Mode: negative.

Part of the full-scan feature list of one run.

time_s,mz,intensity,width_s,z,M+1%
516,123.900,6.1e0,7,-,-
516,169.892,5.1e0,2,-,-
516,448.774,3.0e0,3,-,-
516,511.247,3.0e0,4,-,-
516,652.610,2.0e0,4,-,-
517,118.905,3.0e0,4,-,-
518,197.808,3.4e1,3,-,-
518,118.929,9.1e0,8,-,-
518,473.831,2.0e0,5,-,-
519,135.897,8.9e0,11,-,-
519,132.873,3.0e0,5,-,-
519,1189.226,2.0e0,5,-,-
519,205.835,8.1e0,4,-,-
520,161.864,2.0e1,4,-,-
520,115.920,2.8e1,6,-,-
520,151.872,6.1e0,5,-,-
520,123.881,5.1e0,4,-,-
521,157.863,9.1e0,5,-,-
521,207.831,9.1e0,6,-,-
521,178.871,3.0e0,5,-,-
521,232.882,3.0e0,3,-,-
521,174.828,1.5e1,7,-,-
521,122.894,1.2e1,5,-,-
521,162.984,1.0e1,3,-,-
521,138.016,3.0e0,5,-,-
521,368.993,3.0e0,2,-,-
522,141.869,1.3e1,5,-,-
522,206.971,1.2e1,9,-,-
522,151.931,3.0e0,5,-,-
522,155.861,6.1e0,6,-,-
523,117.928,1.9e1,8,-,-
523,219.857,7.1e0,6,-,-
523,145.861,6.1e0,5,-,-
524,126.874,4.1e0,4,-,-
524,183.854,3.0e0,4,-,-
524,689.699,2.0e0,4,-,-
524,176.830,5.7e0,3,-,-
524,101.924,3.0e0,4,-,-
525,134.891,9.1e0,6,-,-
526,136.891,7.3e0,7,-,-
526,199.803,1.6e1,4,-,-
526,168.979,3.0e0,3,-,-
527,162.989,3.0e0,5,-,-
527,125.873,4.0e1,33,-,-
527,576.106,7.3e0,4,-,-
528,137.006,4.3e1,12,-,-
528,673.599,2.0e0,5,-,-
528,344.814,2.0e0,4,-,-
529,368.752,3.0e0,5,-,-
529,127.907,3.0e0,3,-,-
530,162.979,1.1e1,4,-,-
530,143.862,6.2e0,3,-,-
531,103.917,1.2e1,6,-,-
531,267.810,3.0e0,4,-,-
531,105.939,2.0e0,3,-,-
531,146.940,1.2e1,4,-,-
531,187.855,9.0e0,3,-,-
531,134.986,8.5e0,10,-,-
531,219.844,5.1e0,6,-,-
532,197.808,3.6e1,5,-,-
532,195.814,3.3e1,11,-,-
532,183.016,1.7e1,4,-,-
532,195.808,3.1e1,10,-,-
532,102.948,2.7e1,8,-,-
532,161.854,1.6e1,4,-,-
533,172.832,3.0e1,7,-,-
533,125.922,8.1e0,7,-,-
533,199.805,1.8e1,9,-,-
533,164.838,1.0e1,10,-,-
533,181.833,3.0e0,4,-,-
534,168.832,3.0e1,6,-,-
534,141.870,1.2e1,8,-,-
534,143.870,1.2e1,3,-,-
534,178.862,8.1e0,4,-,-
534,151.878,7.7e0,3,-,-
536,157.857,8.1e0,8,-,-
536,137.009,4.2e1,7,-,-
537,115.919,3.3e1,29,-,-
537,159.872,1.4e1,3,-,-
537,114.933,9.1e0,7,-,-
537,172.828,3.3e1,8,-,-
538,102.946,2.8e1,2,-,-
538,168.835,2.8e1,4,-,-
538,127.873,2.3e1,11,-,-
538,141.866,1.7e1,6,-,-
538,103.919,1.1e1,5,-,-
538,101.929,9.1e0,3,-,-
538,165.864,8.1e0,5,-,-
538,153.868,6.1e0,5,-,-
539,197.806,3.6e1,6,-,-
539,123.900,7.1e0,6,-,-
539,229.021,4.1e0,4,-,-
540,162.984,1.0e1,3,-,-
540,153.863,6.1e0,6,-,-
541,173.873,1.2e1,4,-,-
541,178.982,8.8e0,4,-,-
541,205.839,8.1e0,2,-,-
541,114.926,7.1e0,5,-,-
542,137.005,3.3e1,6,-,-
542,188.832,6.1e0,3,-,-
543,176.832,7.7e0,3,-,-
543,159.870,1.6e1,4,-,-
543,647.022,1.1e1,5,-,-
543,206.963,1.0e1,5,-,-
543,146.933,8.1e0,5,-,-
544,195.809,3.2e1,6,-,-
544,117.929,1.6e1,7,-,-
544,143.861,9.4e0,3,-,-
544,522.043,5.1e0,5,-,-
544,199.807,1.9e1,4,-,-
544,221.151,8.1e0,3,-,-
544,647.321,6.1e0,4,-,-
545,125.932,4.5e0,5,-,-
545,824.236,3.7e0,4,-,-
545,115.918,2.9e1,8,-,-
546,136.873,1.0e1,3,-,-
546,101.934,7.1e0,4,-,-
546,102.947,2.3e1,6,-,-
546,178.977,8.5e0,3,-,-
546,122.893,5.1e0,5,-,-
547,172.827,3.5e1,4,-,-
547,520.053,1.7e1,6,-,-
547,103.919,1.4e1,4,-,-
547,157.866,7.1e0,5,-,-
548,100.931,2.1e1,22,-,-
548,164.834,1.3e1,8,-,-
550,512.032,9.1e0,2,-,-
550,103.917,1.4e1,2,-,-
550,206.972,1.1e1,6,-,-
550,134.986,1.0e1,7,-,-
550,152.893,5.5e0,6,-,-
551,236.107,1.9e1,10,-,-
551,183.012,1.6e1,4,-,-
551,134.897,1.2e1,5,-,-
552,339.201,7.1e0,3,-,-
552,117.928,1.7e1,10,-,-
552,145.930,1.0e1,10,-,-
553,172.830,4.5e1,6,-,-
553,195.808,3.7e1,4,-,-
553,199.852,1.1e1,6,-,-
553,368.982,1.4e1,3,-,-
553,101.934,8.1e0,3,-,-
554,197.808,4.3e1,6,-,-
554,178.977,6.1e0,4,-,-
554,199.807,1.9e1,3,-,-
554,174.829,1.9e1,3,-,-
555,141.867,1.2e1,6,-,-
555,528.070,6.1e0,6,-,-
555,162.836,4.2e1,5,-,-
555,159.867,2.4e1,6,-,-
556,293.174,8.1e0,6,-,-
556,155.862,4.1e0,4,-,-
557,170.831,5.0e1,6,-,-
557,197.805,4.3e1,11,-,-
557,164.839,1.5e1,8,-,-
558,195.814,3.1e1,6,-,-
558,172.834,3.1e1,4,-,-
558,118.991,8.1e0,17,-,-
559,188.856,5.9e0,5,-,-
559,179.842,5.5e0,4,-,-
560,137.007,4.5e1,34,-,-
560,102.948,2.2e1,11,-,-
560,183.018,1.2e1,6,-,-
561,169.900,4.5e0,3,-,-
562,159.864,1.5e1,3,-,-
563,102.946,2.2e1,3,-,-
563,145.924,1.0e1,5,-,-
563,172.832,3.2e1,10,-,-
563,206.970,9.1e0,4,-,-
563,122.890,8.0e0,3,-,-
563,178.978,6.1e0,3,-,-
564,368.979,2.7e1,6,-,-
565,195.811,4.2e1,5,-,-
565,100.930,2.0e1,5,-,-
565,112.982,6.1e0,8,-,-
565,162.931,3.0e0,4,-,-
565,170.833,4.4e1,6,-,-
565,141.870,1.5e1,7,-,-
565,138.870,5.4e0,3,-,-
565,229.015,3.0e0,4,-,-
565,334.789,2.0e0,5,-,-
566,328.749,4.1e0,3,-,-
566,143.862,1.2e1,3,-,-
566,207.832,1.2e1,8,-,-
566,103.922,1.1e1,6,-,-
566,118.927,5.4e0,6,-,-
566,118.012,4.1e0,4,-,-
566,171.878,4.1e0,4,-,-
567,187.857,1.0e1,2,-,-
567,253.784,2.0e0,3,-,-
567,160.840,3.9e1,5,-,-
567,168.836,3.3e1,13,-,-
567,190.922,8.1e0,3,-,-
567,122.897,6.1e0,4,-,-
567,224.815,2.0e0,4,-,-
568,165.853,5.9e0,4,-,-
568,124.884,5.5e0,3,-,-
568,237.108,5.1e0,6,-,-
568,178.839,4.1e0,4,-,-
568,243.871,2.0e0,4,-,-
